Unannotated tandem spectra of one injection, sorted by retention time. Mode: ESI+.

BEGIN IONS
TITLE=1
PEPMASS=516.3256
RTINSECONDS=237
80.057 251
89.060 678
102.069 340
124.085 426
133.089 999
177.115 460
233.088 399
305.146 801
513.286 469
513.792 421
END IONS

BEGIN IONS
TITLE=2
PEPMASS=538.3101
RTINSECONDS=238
89.063 24
133.091 51
144.080 28
177.118 23
285.074 19
337.113 27
535.301 80
535.802 58
536.304 44
538.311 999
END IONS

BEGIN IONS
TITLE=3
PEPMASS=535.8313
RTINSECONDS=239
89.061 603
102.070 267
124.084 283
133.090 999
144.080 201
155.105 191
177.119 512
233.087 176
325.136 252
337.118 156
END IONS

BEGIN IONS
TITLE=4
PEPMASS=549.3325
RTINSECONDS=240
89.062 46
133.090 93
144.081 39
177.118 47
233.085 160
337.114 999
338.117 216
339.118 28
END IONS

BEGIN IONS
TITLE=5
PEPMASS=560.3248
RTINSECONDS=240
89.062 31
133.088 58
144.082 58
177.119 30
337.114 159
338.116 34
557.317 98
557.816 64
558.313 28
560.324 999
END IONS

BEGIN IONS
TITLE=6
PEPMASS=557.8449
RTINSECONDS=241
89.062 287
102.070 260
124.085 205
133.088 999
144.081 208
166.094 165
177.115 229
277.104 177
285.075 154
337.117 154
END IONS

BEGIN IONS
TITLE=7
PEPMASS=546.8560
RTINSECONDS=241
133.089 46
233.085 148
337.114 999
338.116 186
339.120 47
545.301 21
END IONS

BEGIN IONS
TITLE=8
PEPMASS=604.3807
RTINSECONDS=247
80.056 244
89.061 653
102.070 400
133.089 999
177.115 270
289.114 607
337.113 719
365.145 797
409.064 366
601.342 276
END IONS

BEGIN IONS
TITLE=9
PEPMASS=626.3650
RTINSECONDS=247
89.062 121
133.089 180
177.118 56
479.005 54
541.026 96
622.041 65
623.049 999
623.361 53
624.051 264
626.366 915
END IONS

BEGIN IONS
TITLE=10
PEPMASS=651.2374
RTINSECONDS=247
337.115 999
338.119 203
339.120 28
648.380 343
648.879 225
649.383 111
END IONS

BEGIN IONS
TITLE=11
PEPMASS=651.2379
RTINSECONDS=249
337.115 999
338.118 208
339.121 28
648.378 260
648.881 171
649.382 82
END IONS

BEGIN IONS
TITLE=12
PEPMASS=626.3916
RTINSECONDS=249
89.062 49
102.070 40
133.090 74
144.081 54
151.043 61
479.000 44
541.027 117
559.032 39
623.050 999
624.050 248
END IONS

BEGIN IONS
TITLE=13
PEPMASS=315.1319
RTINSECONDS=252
105.036 277
106.039 22
149.064 999
150.067 102
END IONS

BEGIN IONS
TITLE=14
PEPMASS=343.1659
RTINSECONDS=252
105.036 999
106.039 87
145.108 54
163.080 785
164.082 119
203.103 45
215.029 123
247.093 85
265.099 50
299.137 43
END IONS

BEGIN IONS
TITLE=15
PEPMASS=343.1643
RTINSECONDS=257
105.036 999
106.040 70
149.060 45
163.079 860
164.083 110
285.078 37
END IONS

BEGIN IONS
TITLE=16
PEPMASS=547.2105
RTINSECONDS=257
233.085 173
234.088 27
337.114 999
338.118 232
339.123 38
END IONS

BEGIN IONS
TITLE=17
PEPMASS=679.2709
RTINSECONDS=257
335.192 46
337.057 29
337.113 596
338.116 121
363.185 24
365.147 999
365.206 55
366.152 233
367.152 48
367.222 23
END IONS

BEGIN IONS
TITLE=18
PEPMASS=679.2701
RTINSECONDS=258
335.194 46
337.115 541
338.116 99
365.146 999
366.149 243
367.154 45
END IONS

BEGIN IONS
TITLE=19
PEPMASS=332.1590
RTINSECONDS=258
105.036 155
125.064 25
149.063 999
150.067 98
209.124 46
215.025 25
END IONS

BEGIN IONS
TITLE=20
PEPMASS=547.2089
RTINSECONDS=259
233.086 139
335.194 62
337.114 999
338.118 237
339.120 24
END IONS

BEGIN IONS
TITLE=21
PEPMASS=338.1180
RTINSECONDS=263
105.038 229
149.062 205
167.074 532
197.020 305
215.030 715
273.104 279
285.069 238
335.195 315
336.196 999
338.116 973
END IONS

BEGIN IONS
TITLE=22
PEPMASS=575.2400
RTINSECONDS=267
233.084 22
261.117 315
262.120 43
335.190 26
337.114 999
338.118 210
339.120 24
365.146 120
366.151 23
END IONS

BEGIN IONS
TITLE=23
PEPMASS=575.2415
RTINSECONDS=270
261.118 410
262.120 47
337.114 999
338.118 177
339.119 29
365.147 48
END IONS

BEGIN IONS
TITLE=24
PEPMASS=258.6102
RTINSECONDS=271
105.036 999
106.039 99
160.995 125
163.080 354
179.007 279
197.018 554
211.033 73
215.029 883
216.033 56
233.040 58
END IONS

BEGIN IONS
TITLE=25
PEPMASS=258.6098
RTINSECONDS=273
105.036 999
106.040 102
160.995 123
163.080 377
179.007 266
197.018 490
215.028 819
216.033 56
229.046 60
233.038 51
END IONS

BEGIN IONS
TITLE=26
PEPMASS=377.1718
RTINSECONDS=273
105.035 276
160.995 52
163.081 51
179.007 145
191.065 72
197.017 252
215.028 300
258.108 999
295.093 176
313.105 279
END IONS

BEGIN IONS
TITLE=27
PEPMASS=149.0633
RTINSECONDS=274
77.040 239
95.050 455
105.038 999
106.039 122
149.062 212
END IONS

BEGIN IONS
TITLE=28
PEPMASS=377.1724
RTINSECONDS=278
105.036 235
179.006 186
191.065 108
197.018 356
197.090 217
206.095 121
215.028 587
258.108 999
295.094 407
313.105 254
END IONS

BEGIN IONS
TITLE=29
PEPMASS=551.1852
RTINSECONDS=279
163.080 192
197.018 242
215.030 542
295.092 701
313.105 903
314.109 106
331.071 999
332.069 136
333.068 244
515.209 104
END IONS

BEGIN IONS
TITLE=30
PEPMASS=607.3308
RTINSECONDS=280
247.093 63
261.118 64
287.125 70
351.194 88
365.146 80
366.149 107
369.205 372
370.208 78
387.216 999
388.219 189
END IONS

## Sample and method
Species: Homo sapiens
Instrument: maXis
Preparation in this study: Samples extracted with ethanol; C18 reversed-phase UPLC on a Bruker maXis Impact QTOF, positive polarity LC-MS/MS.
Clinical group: healthy late preterm infant
Material: skin swab
Method: C18 RP-UPLC maXis Impact positive mode
Keywords: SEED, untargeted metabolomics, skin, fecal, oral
